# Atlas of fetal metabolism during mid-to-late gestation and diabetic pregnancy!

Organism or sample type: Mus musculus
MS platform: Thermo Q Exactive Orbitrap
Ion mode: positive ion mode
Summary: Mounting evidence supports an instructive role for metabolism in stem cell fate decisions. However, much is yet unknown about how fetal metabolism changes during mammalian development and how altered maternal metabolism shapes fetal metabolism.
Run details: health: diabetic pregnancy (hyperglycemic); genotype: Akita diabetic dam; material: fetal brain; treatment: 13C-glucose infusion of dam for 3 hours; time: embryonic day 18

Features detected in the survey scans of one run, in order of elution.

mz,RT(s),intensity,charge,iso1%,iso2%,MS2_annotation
116.0874,365,2.9e5,-,-,-,
229.1535,365,2.5e5,-,-,-,
166.0524,368,7.6e5,1,6,5,
161.0913,368,4.2e5,-,-,-,
143.0809,371,1.5e6,1,6,-,
162.1173,374,4.2e5,-,-,-,
162.1117,377,1.2e8,1,8,1,C7H16NO3+
160.1326,377,1.7e7,1,9,6,
122.0808,377,2.0e6,1,5,-,
385.1267,377,1.0e6,1,15,-,C14H20N6O5S [M+H]+
197.0887,377,8.2e5,1,7,-,
163.1089,377,4.3e5,-,-,-,
333.1671,377,3.1e5,1,15,-,
203.1381,377,3.1e5,1,11,-,
175.1069,381,1.0e7,1,7,-,
146.1169,381,6.9e6,1,7,-,C7H16NO2+
162.1046,381,9.5e5,-,-,-,
162.1249,381,3.5e5,-,-,-,
162.1663,381,3.4e5,-,-,-,
162.1026,381,3.0e5,-,-,-,
162.0954,381,2.9e5,-,-,-,
162.0557,381,2.6e5,-,-,-,
162.0816,381,2.2e5,-,-,-,
162.0976,384,3.3e5,-,-,-,
247.0564,387,5.9e5,1,8,-,
104.0705,390,2.4e6,1,4,-,
259.0911,390,1.7e6,1,13,2,C10H15N2O6+
203.0516,390,5.3e5,1,21,14,
284.1324,390,5.2e5,1,11,22,
322.1049,393,3.5e5,1,14,-,
315.1566,393,2.7e5,1,14,-,
349.1157,396,3.9e6,1,13,4,C12H21N4O6S+
205.0673,403,1.4e6,1,16,9,
194.0837,403,5.3e5,1,9,-,
211.0874,403,4.5e5,-,-,-,
282.1168,403,2.2e5,-,-,-,
212.0586,403,2.1e5,-,-,-,
229.1172,406,1.7e6,1,10,-,
134.0806,406,8.8e5,1,6,-,
148.0961,406,6.1e5,1,7,-,
90.0551,406,5.6e5,-,-,-,
310.1114,406,5.1e5,1,14,7,
120.0794,406,4.1e5,1,5,-,
332.0933,406,3.3e5,1,14,-,
142.0468,406,2.5e5,-,-,-,
406.1297,406,2.3e5,1,16,-,
120.0652,409,5.0e7,1,0,1,C4H10NO3+
212.0940,409,2.7e7,1,8,5,C7H18NO4S+
191.1017,409,3.2e6,1,7,-,
102.0549,409,3.0e6,1,4,1,
121.0685,409,2.2e6,1,1,-,
74.0604,409,1.0e6,1,3,-,
276.1901,409,8.5e5,1,12,-,
331.1514,409,7.2e5,1,13,6,
205.1174,409,2.1e5,-,-,-,
263.0723,412,1.2e6,1,12,-,
120.0803,412,4.8e5,1,4,-,
120.0500,412,3.3e5,1,7,-,
120.0606,412,3.0e5,-,-,-,
120.0687,412,2.6e5,-,-,-,
266.1219,415,6.6e5,-,-,-,
143.0474,415,5.7e5,-,-,-,
272.1420,415,3.7e5,1,23,20,
120.0800,415,3.7e5,1,6,-,
267.1252,415,3.4e5,-,-,-,
268.1286,415,3.3e5,-,-,-,
120.0524,415,3.1e5,1,8,-,
360.1479,415,2.8e5,1,14,-,
269.1319,415,2.4e5,-,-,-,
132.0650,418,6.3e6,1,14,-,
245.0790,418,1.4e6,1,7,5,
170.0568,418,1.0e6,1,6,-,
495.1068,418,3.6e5,-,-,-,
620.1211,418,2.5e5,-,-,-,
108.0112,422,1.6e6,-,-,-,
126.0382,422,4.1e5,-,-,-,
343.1515,422,3.2e5,-,-,-,
174.0865,422,3.2e5,-,-,-,
336.0853,422,2.9e5,-,-,-,
258.0827,422,2.5e5,-,-,-,
132.0657,425,1.5e7,1,6,-,
258.1541,425,1.2e6,1,10,-,
258.1228,425,1.0e6,-,-,-,
362.0816,425,7.2e5,-,-,-,
284.1048,425,7.2e5,-,-,-,
258.0592,425,5.8e5,-,-,-,
258.0903,425,4.2e5,-,-,-,
231.1440,425,4.1e5,-,-,-,
258.1375,425,3.3e5,-,-,-,
258.1200,425,3.0e5,-,-,-,
126.0274,425,2.7e5,-,-,-,
258.1086,427,1.7e8,1,9,1,C8H21NO6P+
108.0112,427,3.0e6,-,-,-,
261.1186,427,1.2e6,-,-,-,
393.0755,427,8.5e5,-,-,-,
167.0476,427,8.0e5,-,-,-,
126.0062,427,7.6e5,-,-,-,
127.0208,427,6.9e5,-,-,-,
148.0030,427,6.1e5,-,-,-,
259.1063,427,5.4e5,-,-,-,
126.0264,427,4.9e5,-,-,-,
262.1014,427,4.0e5,-,-,-,
124.9985,427,3.9e5,-,-,-,
126.0351,427,3.0e5,-,-,-,
126.0215,430,8.4e7,1,2,5,
251.0353,430,2.5e7,1,4,9,
143.0478,430,6.3e6,1,2,5,
133.0732,430,5.8e6,-,-,-,
376.0490,430,4.5e6,1,6,17,
501.0631,430,2.3e6,1,13,16,
626.0773,430,1.6e6,1,15,22,
132.1157,430,1.1e6,-,-,-,
518.0896,430,1.1e6,1,12,15,
257.0786,430,4.2e5,-,-,-,
127.0185,430,2.9e5,-,-,-,
132.0705,433,5.5e6,-,-,-,
389.1772,433,3.5e6,1,13,-,
93.0651,433,2.7e6,-,-,-,
218.0785,433,1.6e6,-,-,-,
465.0963,433,9.9e5,1,27,-,
343.1624,433,8.7e5,1,15,-,
126.0073,433,5.1e5,-,-,-,
590.1100,433,4.8e5,-,-,-,
468.1066,433,3.8e5,-,-,-,
126.0044,433,2.8e5,-,-,-,
715.1236,433,2.6e5,-,-,-,
132.0761,436,1.0e9,1,0,-,
147.0756,436,3.1e7,-,-,-,Glutamine; C5H10N2O3 [M+H]+
90.0550,436,7.2e6,1,13,8,
149.0823,436,6.2e6,-,-,-,
215.0684,436,4.7e6,1,14,11,
507.1186,436,3.4e5,-,-,-,
125.9839,436,2.5e5,-,-,-,
132.0721,439,6.1e6,-,-,-,
130.0496,439,5.3e6,-,-,-,
132.0569,439,5.1e6,1,7,-,
132.0546,439,2.7e6,-,-,-,
132.1167,439,2.3e6,-,-,-,
132.0681,439,2.3e6,-,-,-,
132.0360,439,2.1e6,-,-,-,
264.1416,439,5.4e5,-,-,-,
72.0554,439,4.8e5,-,-,-,
522.1174,439,2.8e5,-,-,-,
263.1910,439,2.2e5,-,-,-,
272.0895,439,2.2e5,-,-,-,
133.0793,442,5.1e7,1,2,-,
263.1447,442,3.0e7,1,8,1,C8H19N6O4+
132.0923,442,1.1e7,1,4,-,
132.0585,442,1.0e7,1,3,-,
132.0710,442,7.9e6,-,-,-,
132.0829,442,2.7e6,-,-,-,
132.0966,442,2.2e6,-,-,-,
87.0786,442,3.8e5,-,-,-,
132.0813,446,6.8e6,-,-,-,
132.0802,446,6.0e6,-,-,-,
348.0682,446,3.9e6,1,12,3,
132.0844,446,1.3e6,-,-,-,
132.0886,446,1.2e6,-,-,-,
151.0892,446,1.1e6,-,-,-,
278.1444,446,5.2e5,1,29,-,
789.1263,446,2.7e5,-,-,-,
132.0863,449,3.2e6,-,-,-,
664.1129,449,2.5e6,1,32,13,
114.0659,449,1.9e6,-,-,-,
132.0982,449,1.7e6,-,-,-,
132.0901,449,1.6e6,-,-,-,
332.5599,449,8.1e5,2,37,-,
132.0373,449,6.3e5,-,-,-,
217.1283,449,3.5e5,-,-,-,
230.0944,449,3.0e5,-,-,-,
84.0445,449,2.4e5,-,-,-,
129.0654,449,2.1e5,-,-,-,
133.0601,452,2.9e6,1,13,2,
131.0529,452,2.0e6,-,-,-,
110.0268,452,1.1e6,-,-,-,
131.9562,452,6.9e5,-,-,-,
132.1986,452,5.8e5,-,-,-,
147.0947,452,5.2e5,-,-,-,
148.0728,452,4.9e5,-,-,-,
147.0694,452,4.4e5,-,-,-,
147.0756,455,6.1e7,1,18,21,
130.0496,455,8.7e6,-,-,-,
150.0857,455,4.0e6,-,-,-,
293.1437,455,4.5e5,-,-,-,
152.0924,455,4.2e5,-,-,-,
473.1172,455,2.9e5,-,-,-,
433.1036,455,2.4e5,-,-,-,
295.1507,455,2.3e5,-,-,-,
190.1175,458,5.9e5,-,-,-,
147.0962,458,3.4e5,-,-,-,
104.0705,461,1.7e7,-,-,-,
308.0892,461,1.3e7,1,12,4,
146.0917,461,7.1e5,-,-,-,
160.1073,461,3.1e5,-,-,-,
147.0578,461,2.9e5,-,-,-,
84.0446,461,2.5e5,-,-,-,
330.0710,461,2.4e5,-,-,-,
446.1843,464,1.1e6,1,17,-,C16H32NO13+
106.0497,464,8.7e5,1,13,-,
152.0730,464,8.5e5,-,-,-,
